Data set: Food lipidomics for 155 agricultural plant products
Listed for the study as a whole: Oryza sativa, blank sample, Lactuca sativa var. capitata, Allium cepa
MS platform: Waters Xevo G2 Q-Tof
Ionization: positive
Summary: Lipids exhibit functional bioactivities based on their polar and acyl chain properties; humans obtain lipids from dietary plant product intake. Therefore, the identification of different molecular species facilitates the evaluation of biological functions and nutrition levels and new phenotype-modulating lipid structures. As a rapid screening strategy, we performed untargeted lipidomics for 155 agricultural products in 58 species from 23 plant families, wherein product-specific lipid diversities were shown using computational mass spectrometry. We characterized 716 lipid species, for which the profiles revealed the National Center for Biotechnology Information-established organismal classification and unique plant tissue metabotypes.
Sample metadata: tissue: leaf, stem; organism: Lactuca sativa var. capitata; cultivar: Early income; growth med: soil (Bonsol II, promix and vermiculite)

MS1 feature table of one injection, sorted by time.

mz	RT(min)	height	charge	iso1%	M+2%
995.304	1.97	1.6e3	1	34	-
384.306	1.97	1.4e3	-	-	-
1327.765	1.97	4.8e2	-	-	-
275.160	1.97	4.2e2	-	-	-
1326.755	1.97	3.6e2	-	-	-
393.276	1.99	1.5e3	1	29	-
995.056	1.99	1.2e3	-	-	-
385.314	1.99	4.3e2	-	-	-
149.021	1.99	4.0e2	-	-	-
1276.052	1.99	3.6e2	-	-	-
243.211	2.00	1.2e3	1	21	-
275.260	2.00	1.1e3	-	-	-
376.243	2.00	5.2e2	-	-	-
391.229	2.01	5.6e2	-	-	-
787.489	2.02	3.2e2	-	-	-
703.464	2.02	3.1e2	-	-	-
602.442	2.02	8.5e2	-	-	-
181.122	2.02	3.8e2	-	-	-
585.437	2.02	3.1e2	1	49	-
702.481	2.02	5.9e2	-	-	-
346.331	2.02	5.1e2	-	-	-
629.458	2.02	5.0e2	-	-	-
712.486	2.02	4.3e2	-	-	-
565.399	2.02	3.6e2	-	-	-
583.409	2.03	1.3e3	-	-	-
617.414	2.03	7.8e2	-	-	-
692.449	2.03	3.2e2	-	-	-
199.169	2.03	3.4e2	-	-	-
647.457	2.03	3.1e2	-	-	-
691.377	2.04	4.7e2	-	-	-
190.950	2.04	3.1e2	-	-	-
991.543	2.04	1.1e3	-	-	-
149.929	2.04	8.0e2	-	-	-
391.279	2.04	6.8e2	-	-	-
304.247	2.04	4.3e2	-	-	-
691.417	2.04	3.4e2	-	-	-
616.412	2.04	3.2e2	-	-	-
686.444	2.05	1.3e3	1	43	-
660.418	2.05	9.1e2	-	-	-
584.415	2.05	5.8e2	-	-	-
235.165	2.05	3.6e2	-	-	-
170.129	2.05	6.3e2	-	-	-
633.405	2.05	4.9e2	-	-	-
611.211	2.06	1.3e3	1	43	-
610.208	2.06	9.0e2	-	-	-
300.290	2.06	6.4e2	-	-	-
812.490	2.06	4.2e2	-	-	-
893.494	2.06	4.0e2	-	-	-
691.394	2.06	3.4e2	-	-	-
620.446	2.06	1.1e3	-	-	-
888.526	2.06	9.1e2	1	60	-
1127.639	2.06	3.7e2	-	-	-
169.135	2.06	3.3e2	-	-	-
646.456	2.07	1.2e3	-	-	-
888.539	2.07	8.0e2	-	-	-
671.267	2.07	7.0e2	1	53	-
702.465	2.07	3.4e2	-	-	-
674.434	2.07	9.2e2	-	-	-
149.932	2.07	7.1e2	-	-	-
147.926	2.08	7.6e2	-	-	-
603.427	2.08	4.4e2	-	-	-
718.472	2.08	3.2e2	-	-	-
313.271	2.08	3.0e2	-	-	-
319.298	2.08	1.0e3	-	-	-
632.444	2.08	5.4e2	-	-	-
585.426	2.08	4.3e2	-	-	-
181.122	2.08	3.6e2	-	-	-
255.231	2.09	3.1e2	-	-	-
259.203	2.09	1.4e3	-	-	-
188.958	2.09	6.6e2	-	-	-
798.484	2.09	6.3e2	1	52	-
297.078	2.09	3.5e2	-	-	-
515.317	2.09	3.2e2	-	-	-
812.506	2.09	5.4e2	1	42	-
199.168	2.09	4.8e2	-	-	-
714.501	2.09	4.8e2	-	-	-
841.550	2.09	4.3e2	-	-	-
632.430	2.09	3.8e2	-	-	-
118.090	2.09	3.1e2	-	-	-
279.090	2.09	3.1e2	-	-	-
242.248	2.10	1.5e3	-	-	-
171.151	2.10	3.8e2	-	-	-
371.101	2.10	3.5e2	-	-	-
240.231	2.10	3.0e2	-	-	-
144.984	2.10	3.0e2	-	-	-
647.466	2.10	6.9e2	-	-	-
354.333	2.10	5.8e2	-	-	-
428.380	2.10	3.7e2	-	-	-
677.433	2.10	3.0e2	-	-	-
147.931	2.11	1.1e3	-	-	-
429.391	2.11	5.1e2	-	-	-
289.279	2.11	3.9e2	-	-	-
616.402	2.11	3.1e2	-	-	-
228.195	2.11	1.3e3	-	-	-
337.331	2.11	1.1e3	-	-	-
357.293	2.11	7.3e2	-	-	-
771.455	2.11	3.6e2	-	-	-
190.961	2.11	3.2e2	-	-	-
632.444	2.12	5.7e2	-	-	-
646.424	2.12	3.9e2	-	-	-
